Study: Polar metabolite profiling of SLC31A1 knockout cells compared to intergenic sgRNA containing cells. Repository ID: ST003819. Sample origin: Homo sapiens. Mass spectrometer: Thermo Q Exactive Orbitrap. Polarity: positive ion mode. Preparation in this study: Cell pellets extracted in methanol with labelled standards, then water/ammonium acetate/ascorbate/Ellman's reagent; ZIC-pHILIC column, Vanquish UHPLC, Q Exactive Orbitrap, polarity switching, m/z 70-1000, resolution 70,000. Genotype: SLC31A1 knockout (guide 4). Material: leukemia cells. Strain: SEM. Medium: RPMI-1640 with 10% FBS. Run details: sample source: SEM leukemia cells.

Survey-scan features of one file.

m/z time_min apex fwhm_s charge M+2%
173.044 4.22 5.2e5 14 - -
143.028 4.22 4.7e5 10 - -
177.066 4.22 2.7e5 34 - -
841.947 4.24 1.4e6 32 - -
314.087 4.24 1.0e6 21 - -
272.113 4.24 3.8e5 40 - -
843.946 4.24 3.8e5 28 1 -
110.060 4.24 2.6e5 39 - -
161.038 4.24 2.3e5 10 - -
240.098 4.26 2.5e5 25 - -
446.233 4.26 2.5e5 16 - -
259.081 4.26 2.4e5 34 - -
290.123 4.28 2.4e5 21 - -
228.098 4.30 4.2e5 50 - -
143.071 4.30 3.7e5 18 - -
94.052 4.30 3.2e5 9 - -
83.060 4.32 2.3e6 14 - -
143.096 4.32 3.6e5 8 - -
112.063 4.32 2.3e5 9 - -
220.081 4.36 1.6e6 19 1 -
814.932 4.38 1.9e6 143 - -
134.081 4.38 5.9e5 15 - -
97.076 4.38 4.7e5 13 - -
816.929 4.38 4.4e5 50 - -
337.031 4.38 4.1e5 11 - -
241.099 4.38 3.8e5 17 - -
84.044 4.38 3.2e5 29 - -
420.956 4.38 2.8e5 23 - -
90.108 4.38 2.7e5 8 - -
413.994 4.40 1.6e6 9 - -
143.126 4.40 1.4e6 10 - -
179.081 4.40 1.4e6 16 - -
107.060 4.40 1.1e6 15 1 -
221.059 4.40 9.9e5 16 - -
140.082 4.40 6.6e5 7 - -
137.082 4.40 6.2e5 5 - -
120.065 4.40 6.1e5 22 - -
112.087 4.40 5.4e5 7 - -
179.093 4.40 5.2e5 6 - -
136.087 4.40 5.2e5 5 - -
143.092 4.40 4.3e5 15 - -
151.098 4.40 4.3e5 5 - -
138.066 4.40 2.8e5 10 - -
126.066 4.40 2.5e5 10 - -
328.102 4.40 2.4e5 61 - -
125.082 4.40 2.3e5 10 - -
112.039 4.41 1.2e6 23 - -
172.060 4.41 7.1e5 36 - -
238.092 4.41 5.9e5 15 - -
101.071 4.41 5.7e5 15 - -
94.052 4.41 3.3e5 8 - -
143.094 4.41 3.2e5 10 - -
110.071 4.41 2.3e5 18 - -
202.071 4.43 1.6e6 26 1 -
73.076 4.43 7.7e5 14 - -
132.066 4.43 6.8e5 26 - -
143.099 4.43 4.5e5 5 - -
98.071 4.43 3.2e5 14 - -
80.049 4.43 3.0e5 18 - -
869.942 4.43 2.4e5 38 - -
217.107 4.45 2.3e5 13 - -
130.050 4.47 9.1e5 21 - -
187.071 4.47 7.4e5 15 - -
214.119 4.47 4.6e5 37 - -
299.123 4.47 3.7e5 41 - -
259.045 4.47 3.4e5 30 - -
90.108 4.47 2.9e5 7 - -
184.108 4.49 1.1e6 23 - -
399.083 4.49 3.5e5 11 - -
194.092 4.49 2.4e5 17 - -
294.113 4.51 6.4e5 15 - -
83.060 4.53 2.0e6 6 - -
199.071 4.53 8.4e5 36 - -
122.060 4.55 6.3e5 16 - -
457.200 4.55 2.8e5 21 - -
244.081 4.57 8.1e5 40 - -
491.982 4.57 7.5e5 93 1 -
233.092 4.57 6.6e5 18 - -
129.060 4.57 2.2e5 6 - -
191.081 4.59 7.1e5 14 - -
218.139 4.59 3.0e5 18 - -
167.045 4.59 2.3e5 13 - -
187.054 4.61 3.5e5 42 - -
246.097 4.62 1.9e6 36 - -
205.064 4.62 7.6e5 15 1 -
82.052 4.62 4.1e5 13 - -
209.092 4.62 3.9e5 22 - -
346.113 4.62 2.3e5 24 - -
141.066 4.64 2.0e6 22 1 -
99.055 4.64 7.7e5 5 - -
164.082 4.64 7.4e5 15 - -
73.076 4.64 5.6e5 5 - -
130.063 4.64 3.2e5 11 - -
224.055 4.66 1.6e6 32 1 -
217.082 4.66 1.1e6 23 - -
129.061 4.66 3.1e5 9 - -
158.081 4.68 1.3e6 48 1 -
83.060 4.70 2.0e6 14 - -
144.065 4.72 1.3e6 22 - -
241.154 4.72 4.8e5 18 - -
